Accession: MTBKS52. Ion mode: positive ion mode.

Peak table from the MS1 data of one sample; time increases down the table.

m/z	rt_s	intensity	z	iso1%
841.770	1013	1.1e1	-	-
550.527	1014	6.9e1	-	-
562.527	1014	6.4e1	-	-
631.584	1014	4.3e1	-	-
597.608	1014	3.3e1	-	-
770.844	1014	3.0e1	-	-
537.900	1014	2.3e1	-	-
327.248	1014	1.9e1	-	-
585.499	1014	1.9e1	-	-
304.970	1014	1.4e1	-	-
507.470	1014	1.3e1	-	-
614.567	1014	3.8e1	-	-
569.580	1014	3.4e1	-	-
545.475	1014	2.8e1	-	-
783.563	1014	1.6e1	-	-
838.781	1014	1.2e1	-	-
576.540	1015	6.7e1	-	-
646.614	1015	6.2e1	-	-
572.506	1015	3.7e1	-	-
549.504	1015	3.2e1	-	-
686.658	1015	3.0e1	-	-
550.169	1015	3.0e1	-	-
391.279	1015	2.3e1	-	-
313.229	1015	1.8e1	-	-
197.974	1015	1.1e1	-	-
362.921	1015	5.1e1	-	-
623.614	1015	3.8e1	-	-
542.117	1015	3.1e1	-	-
498.497	1015	3.1e1	-	-
129.987	1015	3.0e1	-	-
668.611	1015	2.9e1	-	-
391.287	1015	2.7e1	-	-
561.509	1015	2.7e1	-	-
500.504	1015	2.1e1	-	-
728.710	1015	2.0e1	-	-
103.953	1015	1.9e1	-	-
570.463	1015	1.9e1	-	-
588.535	1016	6.5e1	-	-
541.121	1016	5.5e1	-	-
607.580	1016	5.2e1	-	-
593.575	1016	4.9e1	-	-
609.608	1016	4.6e1	-	-
579.556	1016	4.5e1	-	-
512.505	1016	4.2e1	-	-
702.850	1016	3.4e1	-	-
689.671	1016	2.9e1	-	-
716.683	1016	2.7e1	-	-
643.589	1016	2.4e1	-	-
521.493	1016	2.4e1	-	-
671.611	1016	2.1e1	-	-
588.544	1016	6.7e1	-	-
638.634	1016	5.2e1	-	-
508.479	1016	3.9e1	-	-
469.926	1016	3.6e1	-	-
506.457	1016	2.7e1	-	-
399.300	1016	2.2e1	-	-
401.931	1016	1.9e1	-	-
742.718	1016	1.3e1	-	-
554.556	1017	5.4e1	-	-
512.511	1017	4.8e1	-	-
635.625	1017	4.2e1	-	-
628.570	1017	3.9e1	-	-
565.536	1017	3.7e1	-	-
577.531	1017	3.6e1	-	-
690.679	1017	3.4e1	-	-
556.577	1017	2.9e1	-	-
143.070	1017	2.7e1	-	-
492.439	1017	2.2e1	-	-
533.469	1017	2.0e1	-	-
648.632	1017	6.2e1	-	-
674.649	1017	5.3e1	-	-
574.518	1017	5.1e1	-	-
560.509	1017	4.9e1	-	-
688.663	1017	3.6e1	-	-
537.514	1017	2.6e1	-	-
870.746	1017	1.6e1	-	-
502.426	1017	1.5e1	-	-
536.502	1018	5.7e1	-	-
534.493	1018	4.9e1	-	-
700.650	1018	3.2e1	-	-
629.565	1018	2.6e1	-	-
575.398	1018	2.3e1	-	-
744.730	1018	1.8e1	-	-
470.471	1018	1.6e1	-	-
491.388	1018	1.5e1	-	-
632.607	1018	5.9e1	-	-
638.655	1018	4.1e1	-	-
546.492	1018	3.8e1	-	-
702.675	1018	2.7e1	-	-
469.914	1018	2.5e1	-	-
523.496	1018	2.5e1	-	-
720.729	1018	1.9e1	-	-
550.520	1019	6.8e1	-	-
624.627	1019	5.5e1	-	-
548.502	1019	5.4e1	-	-
702.660	1019	2.8e1	-	-
103.957	1019	2.5e1	-	-
498.487	1019	2.3e1	-	-
957.545	1019	6.7e1	-	-
267.176	1020	3.8e1	-	-
175.148	1020	3.3e1	-	-
661.626	1020	2.4e1	-	-
487.341	1020	2.3e1	-	-
557.459	1020	2.0e1	-	-
170.149	1020	1.6e1	-	-
156.136	1020	1.3e1	-	-
184.170	1021	2.1e1	-	-
198.182	1021	4.7e1	-	-
342.799	1021	4.1e1	-	-
304.308	1021	3.9e1	-	-
212.198	1022	5.3e1	-	-
1035.004	1022	2.3e1	-	-
390.291	1022	4.1e1	-	-
975.542	1022	3.2e1	-	-
1275.903	1022	2.3e1	-	-
1127.476	1022	2.1e1	-	-
1163.516	1023	4.9e1	-	-
211.166	1023	3.3e1	-	-
600.528	1023	2.5e1	-	-
685.421	1023	6.9e1	1	54
226.177	1023	3.9e1	-	-
544.467	1023	2.5e1	-	-
650.650	1024	7.2e1	-	-
593.565	1024	5.1e1	-	-
589.531	1024	3.1e1	-	-
567.424	1024	2.8e1	-	-
469.920	1024	2.7e1	-	-
1232.493	1024	1.9e1	-	-
634.863	1024	3.3e1	-	-
379.356	1024	2.8e1	-	-
581.570	1025	6.0e1	-	-
549.502	1025	4.2e1	-	-
569.569	1025	3.8e1	-	-
558.489	1025	3.1e1	-	-
541.546	1025	2.5e1	-	-
605.567	1025	4.7e1	-	-
484.478	1025	3.1e1	-	-
443.326	1025	3.0e1	-	-
480.442	1025	3.0e1	-	-
668.617	1025	3.0e1	-	-
854.454	1025	3.0e1	-	-
645.607	1025	3.0e1	-	-
411.347	1025	2.7e1	-	-
530.460	1025	2.3e1	-	-
517.424	1025	1.9e1	-	-
464.417	1025	1.6e1	-	-
510.494	1026	6.2e1	-	-
588.545	1026	6.1e1	-	-
658.624	1026	5.1e1	-	-
637.636	1026	5.1e1	-	-
603.539	1026	4.9e1	-	-
692.680	1026	4.6e1	-	-
597.597	1026	4.6e1	-	-
598.604	1026	4.2e1	-	-
894.488	1026	3.7e1	-	-
611.630	1026	3.6e1	-	-
708.687	1026	3.4e1	-	-
533.460	1026	3.2e1	-	-
705.704	1026	1.7e1	-	-
853.438	1026	6.0e1	-	-
633.605	1026	5.7e1	-	-
623.618	1026	5.6e1	-	-
652.656	1026	5.1e1	-	-
663.654	1026	4.4e1	-	-
482.467	1026	3.5e1	-	-
490.430	1026	1.8e1	-	-
107.965	1026	1.4e1	-	-
644.601	1027	7.0e1	-	-
556.562	1027	4.3e1	-	-
496.478	1027	4.2e1	-	-
711.652	1027	1.5e1	-	-
483.456	1027	1.4e1	-	-
728.701	1027	3.0e1	-	-
504.445	1027	2.1e1	-	-
468.431	1027	1.9e1	-	-
427.299	1027	1.5e1	-	-
579.561	1028	5.9e1	-	-
628.579	1028	5.7e1	-	-
563.522	1028	4.7e1	-	-
469.912	1028	3.4e1	-	-
521.485	1028	2.7e1	-	-
744.734	1028	2.5e1	-	-
671.598	1028	2.2e1	-	-
478.436	1028	2.2e1	-	-
391.283	1028	1.7e1	-	-
567.559	1028	5.4e1	-	-
157.084	1028	5.2e1	-	-
634.869	1028	5.2e1	-	-
586.526	1028	5.0e1	-	-
595.598	1028	5.0e1	-	-
838.827	1028	4.1e1	-	-
506.458	1028	3.9e1	-	-
607.589	1029	6.2e1	-	-
702.858	1029	4.9e1	-	-
934.515	1029	4.6e1	-	-
523.493	1029	4.5e1	-	-
589.532	1029	4.5e1	-	-
546.491	1029	4.5e1	-	-
659.628	1029	3.5e1	-	-
573.518	1029	3.1e1	-	-
521.474	1029	2.5e1	-	-
877.816	1029	2.0e1	-	-
620.432	1029	1.4e1	-	-
534.496	1029	6.8e1	-	-
265.958	1029	6.6e1	-	-
512.507	1029	5.9e1	-	-
619.587	1029	4.9e1	-	-
563.534	1029	3.9e1	-	-
718.702	1029	3.8e1	-	-
640.648	1029	3.2e1	-	-
682.607	1029	3.1e1	-	-
528.524	1029	3.0e1	-	-
938.755	1029	2.1e1	-	-
524.507	1030	6.8e1	-	-
614.547	1030	6.3e1	-	-
583.578	1030	4.4e1	-	-
603.563	1030	4.0e1	-	-
541.540	1030	3.1e1	-	-
519.455	1030	2.1e1	-	-
528.437	1030	1.7e1	-	-
674.654	1030	6.2e1	-	-
498.894	1030	5.9e1	-	-
642.575	1030	4.7e1	-	-
549.508	1030	4.6e1	-	-
617.565	1030	4.5e1	-	-
686.654	1030	4.5e1	-	-
518.458	1030	3.4e1	-	-
539.516	1030	3.4e1	-	-
359.233	1030	1.1e1	-	-
170.090	1030	1.0e1	-	-
658.624	1031	6.4e1	-	-
605.568	1031	5.5e1	-	-
631.586	1031	4.6e1	-	-
532.465	1031	4.4e1	-	-
539.528	1031	4.4e1	-	-
492.447	1031	3.3e1	-	-
714.671	1031	3.2e1	-	-
605.906	1031	2.3e1	-	-
623.627	1032	5.5e1	-	-
628.569	1032	5.0e1	-	-
661.628	1032	4.9e1	-	-
673.640	1032	4.4e1	-	-
559.486	1032	2.5e1	-	-
741.868	1032	2.3e1	-	-
809.841	1032	2.0e1	-	-
527.412	1032	1.7e1	-	-
574.521	1032	6.8e1	-	-
672.634	1032	5.3e1	-	-
103.955	1032	2.5e1	-	-
545.476	1032	2.3e1	-	-
945.822	1032	1.3e1	-	-
602.548	1033	6.7e1	-	-
441.297	1033	5.5e1	-	-
680.664	1033	4.6e1	-	-
659.618	1033	4.4e1	-	-
531.377	1033	3.8e1	-	-
702.666	1033	3.3e1	-	-
706.725	1033	3.2e1	-	-
573.507	1033	3.1e1	-	-
587.504	1033	3.1e1	-	-
480.449	1033	3.1e1	-	-
906.797	1033	2.8e1	-	-
571.452	1033	2.3e1	-	-
595.585	1033	6.4e1	-	-
647.612	1033	4.9e1	-	-
619.436	1033	3.5e1	-	-
611.627	1033	3.4e1	-	-
698.642	1033	3.2e1	-	-
732.708	1033	2.9e1	-	-
541.547	1033	2.8e1	-	-
129.988	1033	2.7e1	-	-
355.278	1033	2.5e1	-	-
466.415	1033	2.4e1	-	-
841.782	1033	1.4e1	-	-
581.568	1034	5.8e1	-	-
422.322	1034	5.0e1	-	-
572.500	1034	4.2e1	-	-
406.317	1034	3.4e1	-	-
542.544	1034	3.1e1	-	-
477.403	1034	1.8e1	-	-
560.511	1034	5.5e1	-	-
487.358	1034	4.8e1	-	-
603.551	1034	4.2e1	-	-
694.700	1034	2.8e1	-	-
691.689	1034	2.6e1	-	-
621.600	1035	7.0e1	-	-
676.660	1035	6.8e1	-	-
520.481	1035	4.4e1	-	-
670.611	1035	3.9e1	-	-
506.461	1035	3.6e1	-	-
893.483	1035	2.4e1	-	-
613.538	1035	1.7e1	-	-
1042.790	1035	1.6e1	-	-
499.504	1035	1.4e1	-	-
697.618	1035	1.3e1	-	-
586.522	1035	4.8e1	-	-
600.536	1035	4.6e1	-	-
530.826	1035	2.6e1	-	-
683.598	1035	2.0e1	-	-
1348.885	1036	5.4e1	-	-
642.588	1036	4.9e1	-	-
399.316	1036	4.9e1	-	-
656.590	1036	4.4e1	-	-
496.465	1036	4.3e1	-	-
702.396	1036	4.3e1	-	-
747.509	1036	3.5e1	-	-
129.983	1036	3.4e1	-	-
313.231	1036	1.9e1	-	-
105.955	1036	1.4e1	-	-
774.556	1036	1.4e1	-	-
1347.866	1036	6.3e1	-	-
753.403	1036	5.5e1	-	-
575.402	1036	4.7e1	-	-
569.565	1036	4.2e1	-	-
731.481	1036	2.9e1	-	-
870.754	1036	2.6e1	-	-
853.430	1036	2.3e1	-	-
1006.737	1036	2.0e1	-	-
486.494	1036	1.9e1	-	-
741.672	1036	1.4e1	-	-
616.565	1037	5.9e1	-	-
1083.753	1037	5.2e1	1	73
617.584	1037	4.2e1	-	-
677.665	1037	3.7e1	-	-
605.892	1037	2.9e1	-	-
635.878	1037	1.2e1	-	-
680.480	1037	7.0e1	-	-
605.576	1037	5.7e1	-	-
623.617	1037	5.5e1	-	-
633.607	1037	4.8e1	-	-
702.408	1037	4.6e1	-	-
535.495	1037	3.8e1	-	-
777.519	1037	3.7e1	-	-
766.511	1037	2.0e1	-	-
143.064	1037	1.7e1	-	-
617.575	1038	5.0e1	-	-
563.523	1038	5.0e1	-	-
537.516	1038	3.9e1	-	-
689.664	1038	3.2e1	-	-
521.462	1038	2.8e1	-	-
505.440	1038	1.7e1	-	-
487.347	1038	5.7e1	-	-
611.613	1038	5.0e1	-	-
704.689	1038	3.7e1	-	-
532.482	1038	3.6e1	-	-
478.422	1038	2.3e1	-	-
447.893	1038	2.3e1	-	-
385.288	1038	2.0e1	-	-
491.424	1038	1.9e1	-	-
635.614	1039	5.6e1	-	-
553.532	1039	5.2e1	-	-
469.917	1039	4.3e1	-	-
525.506	1039	3.4e1	-	-
657.604	1039	2.3e1	-	-
754.407	1039	1.9e1	-	-
522.499	1039	5.5e1	-	-
645.603	1039	4.1e1	-	-
555.558	1039	3.3e1	-	-
452.402	1039	2.0e1	-	-
545.468	1039	1.9e1	-	-
498.892	1040	6.6e1	-	-
688.659	1040	5.9e1	-	-
680.685	1040	4.8e1	-	-
770.841	1040	4.4e1	-	-
186.142	1040	1.7e1	-	-
526.515	1040	7.1e1	-	-
422.335	1040	6.8e1	-	-
672.625	1040	5.9e1	-	-
534.482	1040	4.9e1	-	-
399.309	1040	4.6e1	-	-
508.479	1040	4.6e1	-	-
663.657	1040	4.4e1	-	-
570.467	1040	3.9e1	-	-
129.987	1040	3.1e1	-	-
544.478	1040	3.0e1	-	-
326.873	1040	1.9e1	-	-
313.238	1040	1.3e1	-	-
471.318	1040	1.2e1	-	-
593.565	1041	6.7e1	-	-
678.680	1041	5.6e1	-	-
589.522	1041	3.7e1	-	-
511.492	1041	3.0e1	-	-
681.701	1041	2.1e1	-	-
385.283	1041	1.5e1	-	-
462.398	1041	1.2e1	-	-
838.821	1041	4.8e1	-	-
603.558	1041	4.4e1	-	-
651.650	1041	4.4e1	-	-
684.622	1041	4.1e1	-	-
583.590	1041	4.0e1	-	-
625.644	1041	3.4e1	-	-
730.702	1041	2.8e1	-	-
197.970	1041	1.5e1	-	-
1142.731	1041	1.3e1	-	-
638.647	1042	7.2e1	-	-
692.676	1042	5.4e1	-	-
700.657	1042	4.9e1	-	-
563.530	1042	3.5e1	-	-
689.672	1042	3.4e1	-	-
401.934	1042	2.9e1	-	-
